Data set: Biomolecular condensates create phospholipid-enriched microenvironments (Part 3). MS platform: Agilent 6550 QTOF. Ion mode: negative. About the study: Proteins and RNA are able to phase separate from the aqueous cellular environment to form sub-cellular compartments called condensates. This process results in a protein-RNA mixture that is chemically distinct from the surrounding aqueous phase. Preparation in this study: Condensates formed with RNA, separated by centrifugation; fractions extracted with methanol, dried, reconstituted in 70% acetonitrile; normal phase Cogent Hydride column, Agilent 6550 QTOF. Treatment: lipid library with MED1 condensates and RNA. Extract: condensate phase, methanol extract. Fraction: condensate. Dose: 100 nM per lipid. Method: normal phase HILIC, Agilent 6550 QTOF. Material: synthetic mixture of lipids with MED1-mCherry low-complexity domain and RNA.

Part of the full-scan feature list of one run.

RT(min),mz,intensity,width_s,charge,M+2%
26.47,129.092,1.4e4,125,-,-
26.47,202.999,1.2e4,72,-,-
26.47,431.090,9.1e3,28,-,-
26.47,204.033,8.7e3,8,-,-
26.48,154.063,1.1e4,72,-,-
26.48,230.987,1.0e4,47,-,-
26.52,237.035,2.1e4,8,-,-
26.55,239.032,1.6e4,153,-,-
26.55,936.204,9.4e3,43,-,-
26.55,376.986,9.1e3,58,-,-
26.55,464.115,8.8e3,37,-,-
26.57,206.015,1.0e4,39,-,-
26.61,248.040,1.2e4,61,-,-
26.65,187.062,1.1e4,66,-,-
26.68,335.046,1.6e4,149,-,-
26.71,328.084,1.1e4,72,-,-
26.73,259.002,1.1e4,66,-,-
26.75,237.059,3.9e4,11,-,-
26.75,237.035,2.1e4,11,-,-
26.75,141.092,1.3e4,74,-,-
26.76,237.055,4.1e4,26,-,-
26.76,277.144,1.3e4,5,-,-
26.80,650.101,1.2e4,98,-,-
26.80,212.981,1.2e4,91,-,-
26.80,345.151,1.0e4,13,-,-
26.81,207.010,1.2e4,83,-,-
26.83,192.992,9.9e3,6,-,-
26.83,289.031,9.7e3,15,-,-
26.85,61.018,1.1e4,6,-,-
26.86,355.026,1.3e4,97,-,-
26.86,227.092,1.2e4,94,-,-
26.86,308.194,1.2e4,108,-,-
26.90,142.994,1.1e4,72,-,-
26.95,641.152,2.2e4,150,-,-
26.95,187.063,9.8e3,8,-,-
26.96,192.016,1.4e4,14,-,-
26.96,206.015,1.1e4,20,-,-
26.98,237.059,4.2e4,9,-,-
26.98,205.024,1.1e4,52,-,-
27.01,145.014,1.1e4,16,-,-
27.03,237.055,4.1e4,20,-,-
27.03,933.242,1.4e4,94,-,-
27.05,115.076,1.1e4,96,-,-
27.05,180.990,1.1e4,8,-,-
27.06,203.946,1.0e4,6,-,-
27.08,463.117,1.1e4,68,-,-
27.09,942.211,1.0e4,14,-,-
27.09,417.075,1.0e4,12,-,-
27.13,133.010,1.5e4,104,-,-
27.13,163.040,1.1e4,6,-,-
27.14,231.049,1.4e4,119,-,-
27.16,164.042,1.2e4,4,-,-
27.18,209.154,1.3e4,101,-,-
27.21,167.071,1.1e4,21,-,-
27.23,277.144,1.4e4,9,-,-
27.29,297.170,1.1e4,10,-,-
27.31,187.062,1.1e4,12,-,-
27.33,416.198,1.1e4,6,-,-
27.34,205.026,1.1e4,9,-,-
27.36,212.981,1.3e4,12,-,-
27.38,237.059,4.0e4,12,-,-
27.38,188.025,1.5e4,148,-,-
27.38,294.984,1.5e4,146,-,-
27.39,309.034,1.2e4,92,-,-
27.41,275.056,1.4e4,107,-,-
27.46,236.037,1.7e4,81,-,-
27.48,237.035,2.3e4,12,-,-
27.51,277.144,1.3e4,7,-,-
27.54,256.236,1.3e4,120,-,-
27.59,237.055,3.8e4,13,-,-
27.61,185.155,1.4e4,134,-,-
27.66,237.035,2.2e4,21,-,-
27.66,141.092,1.2e4,10,-,-
27.67,237.059,3.9e4,21,-,-
27.69,177.017,2.0e4,173,-,-
27.71,179.071,1.2e4,5,-,-
27.72,326.992,1.4e4,157,-,-
27.74,373.009,1.3e4,143,-,-
27.77,226.993,1.7e4,169,-,-
27.87,179.071,1.3e4,7,-,-
27.89,295.156,1.5e4,152,-,-
27.91,275.057,1.4e4,21,-,-
27.97,193.011,1.7e4,5,-,-
28.02,192.032,2.4e4,68,-,-
28.10,972.139,1.3e4,122,-,-
28.12,237.055,3.9e4,20,-,-
28.12,265.180,1.4e4,32,-,-
28.15,192.016,1.5e4,9,-,-
28.15,326.992,1.4e4,12,-,-
28.20,256.236,1.3e4,9,-,-
28.22,103.023,1.8e4,18,-,-
28.34,257.139,1.5e4,195,-,-
28.35,237.055,3.7e4,6,-,-
28.35,226.990,1.5e4,10,-,-
28.35,192.016,1.4e4,7,-,-
28.37,118.023,1.5e4,181,-,-
28.38,120.035,1.7e4,191,-,-
28.42,75.009,1.6e4,154,-,-
28.43,354.031,1.3e4,7,-,-
28.53,237.059,3.6e4,12,-,-
28.53,237.035,2.1e4,12,-,-
28.62,181.087,1.5e4,20,-,-
28.63,350.052,1.4e4,21,-,-
28.67,75.009,1.5e4,17,-,-
28.68,289.252,1.6e4,12,-,-
28.68,349.057,1.4e4,15,-,-
28.73,237.055,3.6e4,22,-,-
28.78,192.030,2.4e4,8,-,-
28.78,399.200,1.4e4,7,-,-
28.85,192.016,1.6e4,7,-,-
